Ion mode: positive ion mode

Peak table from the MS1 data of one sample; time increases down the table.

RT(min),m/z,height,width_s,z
14.43,529.425,4.8e1,4,-
14.43,491.427,3.6e1,8,-
14.43,186.975,5.6e1,4,-
14.43,156.987,3.3e1,11,-
14.44,394.334,3.5e1,3,-
14.45,482.395,9.5e1,5,-
14.45,466.420,5.6e1,9,-
14.45,449.375,3.1e1,5,-
14.46,485.375,3.9e1,15,-
14.46,513.423,3.3e1,7,-
14.46,415.297,3.1e1,7,-
14.47,570.446,1.1e2,6,-
14.47,496.407,6.1e1,9,-
14.47,478.429,5.9e1,11,-
14.47,492.438,4.3e1,5,-
14.47,153.948,4.1e1,18,-
14.49,410.346,6.9e1,13,-
14.49,421.344,5.3e1,9,-
14.49,427.369,4.6e1,4,-
14.49,443.320,4.2e1,10,-
14.49,380.313,4.1e1,6,-
14.49,499.395,3.8e1,5,-
14.49,504.444,3.3e1,6,-
14.49,540.437,5.1e1,11,-
14.49,453.399,4.5e1,8,-
14.49,149.020,3.4e1,7,-
14.49,473.355,3.0e1,4,-
14.50,482.403,1.0e2,7,-
14.50,702.526,7.1e1,17,-
14.50,186.979,6.9e1,13,-
14.50,550.522,3.2e1,8,-
14.51,503.420,3.5e1,4,-
14.52,440.354,7.7e1,7,-
14.52,366.315,4.8e1,12,-
14.52,396.334,4.4e1,5,-
14.52,628.490,3.9e1,3,-
14.52,659.490,3.7e1,10,-
14.52,493.435,3.6e1,8,-
14.52,672.513,3.4e1,9,-
14.53,465.394,5.6e1,4,-
14.53,556.439,3.9e1,7,-
14.53,548.492,3.1e1,5,-
14.53,508.461,3.0e1,3,-
14.54,452.395,9.2e1,6,-
14.54,746.556,6.1e1,26,-
14.54,480.442,5.2e1,10,-
14.54,379.303,4.5e1,6,-
14.54,408.355,6.0e1,13,-
14.54,151.951,4.7e1,13,-
14.55,498.387,5.9e1,10,-
14.55,542.421,5.1e1,15,-
14.55,449.360,3.7e1,7,-
14.55,439.392,3.3e1,4,-
14.55,521.459,3.2e1,7,-
14.56,478.422,6.0e1,6,-
14.56,527.428,5.5e1,11,-
14.56,423.337,4.9e1,4,-
14.56,600.460,3.2e1,4,-
14.56,495.458,3.0e1,4,-
14.57,440.372,8.6e1,4,-
14.57,464.417,6.0e1,4,-
14.57,445.315,5.0e1,5,-
14.57,584.470,3.8e1,5,-
14.58,438.381,8.6e1,34,-
14.58,540.428,4.7e1,6,-
14.58,615.488,4.3e1,5,-
14.59,482.397,8.0e1,4,-
14.59,223.987,6.0e1,12,-
14.59,465.405,5.4e1,4,-
14.60,256.261,8.4e1,7,-
14.60,491.418,4.2e1,13,-
14.60,149.021,4.2e1,7,-
14.60,451.388,3.7e1,7,-
14.60,489.402,3.1e1,7,-
14.60,426.401,3.0e1,5,-
14.60,466.423,7.0e1,8,-
14.60,443.329,5.1e1,23,-
14.60,245.880,3.3e1,5,-
14.61,452.402,1.0e2,9,-
14.61,529.440,6.5e1,6,-
14.61,672.524,3.7e1,5,-
14.61,449.367,3.5e1,4,-
14.61,435.349,3.2e1,5,-
14.61,367.180,3.0e1,8,-
14.62,427.378,5.8e1,5,-
14.62,504.438,3.8e1,10,-
14.62,377.316,3.7e1,13,-
14.62,545.461,3.2e1,3,-
14.63,464.408,6.6e1,8,-
14.63,144.982,3.7e1,19,-
14.63,564.530,3.6e1,5,-
14.63,380.320,3.5e1,6,-
14.63,495.455,3.4e1,3,-
14.63,518.451,3.4e1,6,-
14.63,459.352,3.3e1,5,-
14.64,335.265,5.0e1,6,-
14.64,548.501,4.2e1,5,-
14.64,165.988,3.3e1,9,-
14.65,498.389,5.8e1,4,-
14.65,478.415,5.6e1,3,-
14.65,396.325,4.7e1,18,1
14.65,628.490,4.6e1,6,-
14.65,586.441,4.0e1,3,-
14.65,427.371,5.8e1,21,-
14.65,490.426,5.3e1,6,-
14.65,445.311,4.7e1,4,-
14.65,485.366,4.4e1,4,-
14.65,481.447,4.1e1,7,-
14.65,474.397,3.1e1,12,-
14.65,511.398,3.1e1,7,-
14.66,550.505,4.2e1,8,-
14.66,463.391,4.0e1,5,-
14.66,616.461,3.7e1,3,-
14.67,529.433,7.7e1,16,-
14.67,512.402,5.7e1,5,-
14.67,566.548,3.3e1,6,-
14.68,556.441,5.4e1,3,-
14.68,483.415,4.5e1,3,-
14.68,672.510,3.6e1,4,-
14.69,637.298,5.6e1,10,-
14.69,493.432,5.2e1,7,-
14.69,366.315,5.0e1,3,-
14.69,115.963,4.4e1,21,-
14.69,503.423,3.8e1,6,-
14.69,479.418,3.8e1,2,-
14.69,552.534,3.4e1,3,-
14.70,658.491,7.5e1,5,-
14.70,584.465,6.4e1,22,-
14.70,476.407,6.0e1,10,-
14.70,223.986,5.8e1,7,-
14.70,542.417,5.1e1,7,-
14.70,590.537,3.7e1,2,-
14.70,245.874,3.2e1,13,-
14.70,546.490,3.1e1,4,-
14.71,424.357,6.7e1,3,-
14.71,243.883,6.2e1,12,-
14.71,151.948,4.9e1,19,-
14.71,379.298,4.4e1,23,-
14.71,522.473,4.3e1,5,-
14.71,566.533,3.9e1,5,-
14.71,469.433,3.6e1,8,-
14.71,497.400,3.5e1,7,-
14.71,608.582,3.3e1,3,-
14.71,644.473,3.3e1,6,-
14.71,524.490,3.6e1,6,-
14.72,465.393,6.0e1,3,-
14.72,523.475,3.4e1,5,-
14.73,540.425,4.9e1,6,-
14.73,408.348,4.5e1,14,-
14.73,535.481,3.6e1,6,-
14.73,425.357,3.4e1,5,-
14.74,256.258,1.0e2,11,-
14.74,542.431,6.5e1,4,-
14.74,506.463,4.3e1,5,-
14.74,145.954,3.9e1,35,-
14.74,703.529,3.3e1,4,-
14.74,407.333,3.1e1,7,-
14.75,186.976,7.8e1,17,-
14.75,490.417,5.5e1,5,-
14.76,588.515,4.1e1,7,-
14.76,142.989,3.7e1,22,-
14.76,507.463,3.6e1,10,-
14.76,533.467,3.5e1,7,-
14.76,422.364,3.5e1,5,-
14.76,453.776,3.1e1,6,-
14.76,658.501,7.4e1,7,1
14.76,419.339,5.4e1,8,-
14.76,467.432,4.2e1,4,-
14.77,498.397,6.4e1,9,-
14.77,506.454,6.3e1,7,-
14.77,421.338,6.0e1,6,-
14.77,112.516,5.5e1,78,-
14.77,518.453,4.3e1,9,-
14.77,451.389,4.2e1,7,-
14.77,463.388,4.0e1,9,-
14.77,409.346,3.8e1,7,-
14.78,401.280,5.2e1,9,-
14.79,452.398,8.6e1,8,-
14.79,492.436,7.5e1,8,-
14.80,445.316,5.6e1,6,-
14.80,486.394,3.5e1,15,-
14.80,790.566,3.0e1,6,-
14.81,449.371,4.2e1,5,-
14.81,489.394,4.1e1,6,-
14.81,604.550,4.0e1,8,-
14.81,553.437,3.0e1,3,-
14.82,530.454,6.4e1,6,-
14.82,454.363,6.4e1,5,-
14.82,491.419,4.9e1,4,-
14.82,503.415,3.9e1,5,-
14.82,521.464,4.1e1,3,-
14.82,437.373,3.9e1,8,-
14.82,513.405,3.6e1,3,-
14.82,534.485,3.3e1,4,-
14.82,582.577,3.1e1,4,-
14.83,476.405,6.3e1,7,-
14.83,465.395,6.3e1,3,-
14.83,592.555,5.1e1,9,-
14.83,516.438,4.7e1,11,-
14.83,421.346,4.7e1,5,-
